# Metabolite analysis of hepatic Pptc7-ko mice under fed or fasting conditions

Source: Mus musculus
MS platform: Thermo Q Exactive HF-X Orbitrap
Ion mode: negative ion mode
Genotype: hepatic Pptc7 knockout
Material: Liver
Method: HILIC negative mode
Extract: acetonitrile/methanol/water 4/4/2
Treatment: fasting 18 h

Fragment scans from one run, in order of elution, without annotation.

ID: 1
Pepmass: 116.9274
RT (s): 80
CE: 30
• 116.9277 : 1.000
• 99.9248 : 0.102
• 71.0492 : 0.059

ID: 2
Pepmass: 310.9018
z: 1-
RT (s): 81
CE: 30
• 292.8913 : 0.569
• 274.8807 : 1.000

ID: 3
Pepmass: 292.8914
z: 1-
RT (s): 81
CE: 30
• 292.8913 : 0.225
• 274.8807 : 1.000
• 232.9243 : 0.164

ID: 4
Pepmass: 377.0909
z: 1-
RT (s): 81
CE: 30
• 360.1488 : 0.151
• 317.8696 : 0.421
• 314.8729 : 0.548
• 295.8866 : 0.244
• 292.8914 : 0.686
• 277.8768 : 0.338
• 274.8806 : 1.000
• 124.0063 : 0.587
• 96.9590 : 0.898
• 61.9872 : 0.863

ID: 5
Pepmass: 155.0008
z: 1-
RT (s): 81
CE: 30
• 59.0128 : 1.000

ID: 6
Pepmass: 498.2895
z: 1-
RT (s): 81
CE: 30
• 498.2894 : 1.000

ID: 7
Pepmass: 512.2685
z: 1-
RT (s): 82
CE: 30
• 512.2687 : 1.000

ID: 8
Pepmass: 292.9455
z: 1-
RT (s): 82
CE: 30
• 274.8807 : 1.000
• 232.9243 : 0.157

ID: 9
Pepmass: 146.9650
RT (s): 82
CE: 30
• 61.9872 : 1.000
• 57.9745 : 0.089

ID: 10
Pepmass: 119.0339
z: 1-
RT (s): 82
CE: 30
• 81.9521 : 0.148
• 80.9556 : 0.110
• 79.9562 : 1.000
• 77.0386 : 0.266
• 61.9872 : 0.205

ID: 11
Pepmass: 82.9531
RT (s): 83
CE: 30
• 82.9531 : 1.000
• 66.9581 : 0.039

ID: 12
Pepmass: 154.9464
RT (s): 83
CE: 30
• 154.9464 : 0.336
• 59.0127 : 1.000

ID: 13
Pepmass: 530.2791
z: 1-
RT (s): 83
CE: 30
• 530.2798 : 1.000
• 448.1340 : 0.034
• 338.8795 : 0.025
• 212.0021 : 0.032
• 122.9751 : 0.048
• 83.9776 : 0.028
• 79.0399 : 0.024

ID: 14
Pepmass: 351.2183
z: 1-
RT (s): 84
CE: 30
• 351.2175 : 1.000
• 333.2069 : 0.009
• 332.8449 : 0.016
• 307.1825 : 0.009
• 292.8910 : 0.019
• 274.8806 : 0.021
• 273.1946 : 0.174
• 269.2479 : 0.009
• 269.2123 : 0.009
• 255.2326 : 0.143

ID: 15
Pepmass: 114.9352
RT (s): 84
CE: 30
• 114.9352 : 1.000
• 97.9303 : 0.005

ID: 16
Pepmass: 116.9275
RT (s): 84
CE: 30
• 116.9276 : 1.000
• 99.9247 : 0.102
• 71.0491 : 0.079

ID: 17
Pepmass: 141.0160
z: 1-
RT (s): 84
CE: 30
• 141.0197 : 0.198
• 80.9642 : 0.351
• 59.0127 : 1.000

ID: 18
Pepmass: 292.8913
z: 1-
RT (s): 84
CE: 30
• 292.8913 : 0.238
• 274.8807 : 1.000
• 232.9243 : 0.160

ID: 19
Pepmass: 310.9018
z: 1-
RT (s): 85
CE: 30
• 292.8914 : 0.572
• 274.8809 : 1.000

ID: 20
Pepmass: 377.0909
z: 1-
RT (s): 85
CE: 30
• 360.1488 : 0.192
• 317.8693 : 0.373
• 314.8732 : 0.453
• 295.8874 : 0.217
• 292.8911 : 0.695
• 277.8763 : 0.283
• 274.8807 : 0.853
• 124.0065 : 0.799
• 96.9591 : 1.000
• 61.9872 : 0.944

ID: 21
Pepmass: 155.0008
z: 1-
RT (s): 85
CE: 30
• 59.0127 : 1.000

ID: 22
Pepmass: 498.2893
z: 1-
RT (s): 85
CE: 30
• 498.2894 : 1.000

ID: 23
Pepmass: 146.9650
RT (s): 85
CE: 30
• 61.9872 : 1.000
• 57.9745 : 0.070

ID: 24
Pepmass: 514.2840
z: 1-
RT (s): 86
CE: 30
• 514.2842 : 1.000

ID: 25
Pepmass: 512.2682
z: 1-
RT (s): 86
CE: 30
• 512.2684 : 1.000

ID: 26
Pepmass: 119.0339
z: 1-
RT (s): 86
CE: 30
• 81.9522 : 0.101
• 80.9601 : 0.099
• 80.9555 : 0.095
• 79.9563 : 1.000
• 77.0386 : 0.204

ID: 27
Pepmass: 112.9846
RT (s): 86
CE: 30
• 112.9845 : 0.059
• 68.9946 : 1.000

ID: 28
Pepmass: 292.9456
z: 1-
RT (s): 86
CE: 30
• 274.8807 : 1.000
• 232.9243 : 0.155

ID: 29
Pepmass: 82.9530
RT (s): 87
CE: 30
• 82.9531 : 1.000
• 66.9581 : 0.035

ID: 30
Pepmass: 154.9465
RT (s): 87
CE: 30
• 154.9465 : 0.331
• 59.0127 : 1.000

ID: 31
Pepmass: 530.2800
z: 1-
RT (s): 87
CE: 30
• 530.2797 : 1.000
• 413.8246 : 0.040
• 124.9308 : 0.019
• 122.9746 : 0.038
• 61.9873 : 0.024
• 51.0649 : 0.020

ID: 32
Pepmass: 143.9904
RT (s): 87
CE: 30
• 112.9819 : 0.043
• 89.0978 : 0.048
• 61.9872 : 1.000

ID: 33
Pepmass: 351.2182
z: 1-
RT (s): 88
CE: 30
• 351.2174 : 1.000
• 333.2065 : 0.012
• 332.8448 : 0.012
• 307.1831 : 0.009
• 292.8917 : 0.015
• 274.8806 : 0.020
• 273.1946 : 0.169
• 269.2488 : 0.008
• 269.2122 : 0.012
• 255.2326 : 0.155

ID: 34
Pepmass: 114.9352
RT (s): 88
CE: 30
• 115.0390 : 0.005
• 114.9352 : 1.000
• 114.8558 : 0.008

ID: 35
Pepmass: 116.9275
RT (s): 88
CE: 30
• 116.9276 : 1.000
• 99.9248 : 0.104
• 71.0491 : 0.116

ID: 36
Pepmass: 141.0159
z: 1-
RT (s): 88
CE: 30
• 80.9641 : 0.305
• 63.0320 : 0.030
• 59.0128 : 1.000

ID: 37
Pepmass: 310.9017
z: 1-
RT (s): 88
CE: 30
• 292.8914 : 0.583
• 274.8808 : 1.000

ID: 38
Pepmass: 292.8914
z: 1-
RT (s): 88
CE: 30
• 292.8914 : 0.238
• 274.8808 : 1.000
• 232.9244 : 0.153

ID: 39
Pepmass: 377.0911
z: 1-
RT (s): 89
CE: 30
• 360.1480 : 0.127
• 317.8691 : 0.290
• 314.8731 : 0.343
• 295.8871 : 0.191
• 292.8913 : 0.593
• 277.8763 : 0.222
• 274.8807 : 0.708
• 124.0063 : 0.582
• 96.9590 : 1.000
• 61.9872 : 0.656

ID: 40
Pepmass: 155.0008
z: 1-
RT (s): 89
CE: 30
• 59.0127 : 1.000

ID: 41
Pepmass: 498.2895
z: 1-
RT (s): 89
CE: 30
• 498.2893 : 1.000

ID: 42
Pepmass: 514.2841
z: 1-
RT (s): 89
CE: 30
• 514.2842 : 1.000
• 513.5294 : 0.006

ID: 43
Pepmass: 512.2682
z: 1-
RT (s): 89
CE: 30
• 512.2684 : 1.000
• 434.8067 : 0.008

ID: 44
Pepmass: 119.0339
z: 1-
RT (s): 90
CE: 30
• 93.0336 : 0.127
• 85.9768 : 0.105
• 80.9557 : 0.127
• 79.9562 : 1.000
• 77.9131 : 0.100
• 77.0385 : 0.330

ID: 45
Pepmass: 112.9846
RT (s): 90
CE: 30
• 112.9845 : 0.074
• 68.9946 : 1.000

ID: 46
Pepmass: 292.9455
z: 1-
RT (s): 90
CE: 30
• 274.8808 : 1.000
• 232.9244 : 0.160

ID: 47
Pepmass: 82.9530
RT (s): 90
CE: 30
• 82.9530 : 1.000
• 66.9581 : 0.034

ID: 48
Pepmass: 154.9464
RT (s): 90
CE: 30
• 154.9464 : 0.323
• 59.0127 : 1.000

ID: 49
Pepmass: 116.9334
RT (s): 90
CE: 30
• 116.9332 : 1.000
• 99.9247 : 0.297
• 71.0491 : 0.380

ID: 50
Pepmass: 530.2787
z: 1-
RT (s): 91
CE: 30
• 530.2798 : 1.000
• 448.1371 : 0.030
• 413.8247 : 0.029
• 373.8752 : 0.022
• 323.3360 : 0.022
• 252.7792 : 0.023
• 129.0896 : 0.029
• 122.9749 : 0.050
• 122.0579 : 0.024
• 59.9954 : 0.023

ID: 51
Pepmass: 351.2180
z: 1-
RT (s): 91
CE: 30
• 351.2175 : 1.000
• 332.8447 : 0.016
• 307.1828 : 0.010
• 292.8911 : 0.015
• 274.8810 : 0.021
• 273.1947 : 0.212
• 269.2476 : 0.013
• 269.2123 : 0.008
• 255.2327 : 0.175
• 61.9872 : 0.008

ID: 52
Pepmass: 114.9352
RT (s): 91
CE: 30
• 114.9353 : 1.000
• 97.9304 : 0.007

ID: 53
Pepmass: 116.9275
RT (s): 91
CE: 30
• 116.9275 : 1.000
• 99.9247 : 0.101
• 71.0491 : 0.138

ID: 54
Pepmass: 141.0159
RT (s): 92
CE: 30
• 141.0197 : 0.300
• 125.1148 : 0.032
• 110.9781 : 0.033
• 80.9641 : 0.175
• 59.0127 : 1.000

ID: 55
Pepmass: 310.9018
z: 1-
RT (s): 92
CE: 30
• 292.8913 : 0.551
• 274.8808 : 1.000

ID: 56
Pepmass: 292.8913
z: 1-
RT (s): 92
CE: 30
• 292.8913 : 0.240
• 274.8807 : 1.000
• 232.9243 : 0.164

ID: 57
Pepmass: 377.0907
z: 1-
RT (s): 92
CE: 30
• 360.1475 : 0.097
• 317.8699 : 0.195
• 314.8728 : 0.337
• 295.8870 : 0.115
• 292.8912 : 0.579
• 277.8765 : 0.134
• 274.8806 : 0.653
• 124.0063 : 0.453
• 96.9590 : 1.000
• 61.9872 : 0.551

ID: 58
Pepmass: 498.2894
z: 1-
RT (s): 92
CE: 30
• 498.2894 : 1.000

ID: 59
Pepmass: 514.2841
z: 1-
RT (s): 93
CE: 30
• 514.2844 : 1.000
• 513.5303 : 0.005

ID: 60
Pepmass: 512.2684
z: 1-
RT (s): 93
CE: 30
• 512.2685 : 1.000
• 434.8070 : 0.006

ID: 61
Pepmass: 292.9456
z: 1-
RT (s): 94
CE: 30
• 274.8807 : 1.000
• 232.9243 : 0.150

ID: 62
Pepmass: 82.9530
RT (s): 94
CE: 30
• 82.9531 : 1.000
• 66.9581 : 0.039

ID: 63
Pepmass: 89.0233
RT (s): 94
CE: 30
• 89.0234 : 1.000
• 87.0078 : 0.016
• 71.0128 : 0.026
• 70.9222 : 0.008
• 62.0025 : 0.012

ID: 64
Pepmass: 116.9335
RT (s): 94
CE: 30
• 116.9333 : 1.000
• 99.9247 : 0.294
• 71.0491 : 0.330

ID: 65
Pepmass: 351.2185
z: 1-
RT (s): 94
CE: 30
• 351.2177 : 1.000
• 333.2076 : 0.014
• 332.8443 : 0.023
• 314.8740 : 0.016
• 292.8912 : 0.035
• 274.8814 : 0.036
• 273.1948 : 0.272
• 269.2122 : 0.014
• 255.2328 : 0.236
• 61.9872 : 0.035

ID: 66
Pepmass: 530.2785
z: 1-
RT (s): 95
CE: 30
• 530.2795 : 1.000
• 406.2585 : 0.020
• 316.9741 : 0.023
• 240.7443 : 0.020
• 232.0595 : 0.025
• 218.2501 : 0.022
• 146.9651 : 0.034
• 122.9748 : 0.034
• 104.0105 : 0.022
• 61.9872 : 0.042

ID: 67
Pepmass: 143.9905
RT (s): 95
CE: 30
• 94.9879 : 0.055
• 79.0944 : 0.066
• 75.0444 : 0.053
• 65.0191 : 0.054
• 61.9873 : 1.000

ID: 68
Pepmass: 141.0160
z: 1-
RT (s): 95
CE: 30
• 141.0197 : 0.644
• 111.1044 : 0.035
• 80.9641 : 0.116
• 78.8847 : 0.037
• 59.0127 : 1.000
• 55.0524 : 0.033

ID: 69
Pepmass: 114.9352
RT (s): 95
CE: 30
• 114.9353 : 1.000

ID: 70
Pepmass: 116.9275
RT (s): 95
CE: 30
• 116.9275 : 1.000
• 99.9247 : 0.100
• 71.0491 : 0.109

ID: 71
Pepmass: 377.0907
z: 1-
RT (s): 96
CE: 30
• 360.1483 : 0.057
• 359.8597 : 0.061
• 317.8713 : 0.052
• 314.8735 : 0.149
• 292.8914 : 0.849
• 277.8773 : 0.049
• 274.8808 : 1.000
• 124.0064 : 0.110
• 96.9591 : 0.558
• 61.9872 : 0.621

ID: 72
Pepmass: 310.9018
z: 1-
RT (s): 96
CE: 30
• 292.8913 : 0.568
• 274.8807 : 1.000

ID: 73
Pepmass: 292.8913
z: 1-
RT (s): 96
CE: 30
• 292.8913 : 0.239
• 274.8807 : 1.000
• 232.9243 : 0.143

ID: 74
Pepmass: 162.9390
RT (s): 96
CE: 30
• 118.9916 : 0.264
• 116.9199 : 0.114
• 61.9872 : 1.000

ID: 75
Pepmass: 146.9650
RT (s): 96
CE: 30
• 61.9872 : 1.000
• 57.9745 : 0.037

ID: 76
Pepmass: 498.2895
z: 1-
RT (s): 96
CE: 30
• 498.2892 : 1.000

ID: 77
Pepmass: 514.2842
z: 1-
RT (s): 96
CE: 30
• 514.2841 : 1.000

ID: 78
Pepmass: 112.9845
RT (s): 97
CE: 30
• 112.9843 : 0.066
• 68.9947 : 1.000

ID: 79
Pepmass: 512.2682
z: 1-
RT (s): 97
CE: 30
• 512.2686 : 1.000

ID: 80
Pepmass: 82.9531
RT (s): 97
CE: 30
• 82.9531 : 1.000
• 66.9581 : 0.037

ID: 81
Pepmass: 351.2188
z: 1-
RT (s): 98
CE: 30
• 351.2175 : 1.000
• 332.8445 : 0.021
• 314.8734 : 0.024
• 292.8918 : 0.044
• 274.8805 : 0.064
• 273.1946 : 0.313
• 266.0336 : 0.021
• 255.2327 : 0.290
• 226.9163 : 0.016
• 61.9873 : 0.040

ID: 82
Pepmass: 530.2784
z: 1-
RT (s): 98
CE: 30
• 530.2797 : 1.000
• 502.8874 : 0.025
• 445.3914 : 0.022
• 348.0308 : 0.025
• 209.0150 : 0.024
• 187.8815 : 0.025
• 122.9747 : 0.030
• 121.1111 : 0.022
• 85.0285 : 0.022
• 61.9873 : 0.049

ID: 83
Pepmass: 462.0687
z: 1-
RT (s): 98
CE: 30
• 394.8466 : 0.075
• 377.0909 : 1.000
• 146.9651 : 0.107
• 96.9591 : 0.057
• 61.9873 : 0.094

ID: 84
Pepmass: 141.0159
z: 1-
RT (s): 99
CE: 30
• 141.0197 : 0.496
• 125.1199 : 0.037
• 60.0252 : 0.036
• 59.0127 : 1.000
• 58.9834 : 0.036

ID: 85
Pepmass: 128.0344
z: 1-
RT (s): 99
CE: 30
• 128.0343 : 1.000
• 112.9116 : 0.043
• 105.9752 : 0.046
• 102.0210 : 0.046
• 98.8771 : 0.057
• 89.9958 : 0.042
• 88.9002 : 0.047
• 86.0491 : 0.042

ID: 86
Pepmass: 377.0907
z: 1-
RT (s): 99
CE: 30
• 360.1469 : 0.071
• 317.8699 : 0.158
• 314.8733 : 0.178
• 295.8872 : 0.075
• 292.8913 : 0.687
• 277.8764 : 0.077
• 274.8807 : 0.898
• 124.0063 : 0.087
• 96.9591 : 1.000
• 61.9873 : 0.637

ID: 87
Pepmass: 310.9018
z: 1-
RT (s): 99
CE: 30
• 292.8913 : 0.573
• 274.8807 : 1.000

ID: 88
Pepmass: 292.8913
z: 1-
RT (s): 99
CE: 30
• 292.8914 : 0.238
• 274.8808 : 1.000
• 232.9243 : 0.153

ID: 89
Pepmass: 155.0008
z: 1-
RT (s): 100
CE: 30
• 59.0127 : 1.000

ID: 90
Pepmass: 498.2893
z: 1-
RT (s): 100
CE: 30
• 498.2894 : 1.000

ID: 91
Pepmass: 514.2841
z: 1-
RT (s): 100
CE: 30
• 514.2841 : 1.000

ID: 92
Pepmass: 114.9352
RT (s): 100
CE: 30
• 114.9353 : 1.000
• 97.9304 : 0.006

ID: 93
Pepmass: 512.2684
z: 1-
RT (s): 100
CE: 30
• 512.2685 : 1.000

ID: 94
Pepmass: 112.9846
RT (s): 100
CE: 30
• 112.9845 : 0.074
• 68.9947 : 1.000

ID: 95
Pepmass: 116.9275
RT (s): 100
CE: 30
• 116.9276 : 1.000
• 99.9248 : 0.105
• 71.0492 : 0.229

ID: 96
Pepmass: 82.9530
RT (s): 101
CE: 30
• 82.9531 : 1.000
• 66.9581 : 0.034

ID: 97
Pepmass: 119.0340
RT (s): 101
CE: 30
• 101.9231 : 0.091
• 87.0875 : 0.060
• 79.9563 : 1.000
• 61.9872 : 0.105
• 59.0127 : 0.095

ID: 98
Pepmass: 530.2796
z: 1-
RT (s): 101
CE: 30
• 530.2798 : 1.000
• 414.8202 : 0.015
• 316.8704 : 0.016
• 276.0121 : 0.013
• 227.8766 : 0.022
• 227.8656 : 0.014
• 144.9802 : 0.014
• 122.9750 : 0.033
• 110.8919 : 0.012
• 61.9873 : 0.017

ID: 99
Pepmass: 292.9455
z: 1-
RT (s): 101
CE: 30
• 274.8808 : 1.000
• 232.9244 : 0.164

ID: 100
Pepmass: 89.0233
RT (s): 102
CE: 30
• 89.0234 : 1.000
• 87.0077 : 0.016
• 71.0127 : 0.022
• 52.9377 : 0.005
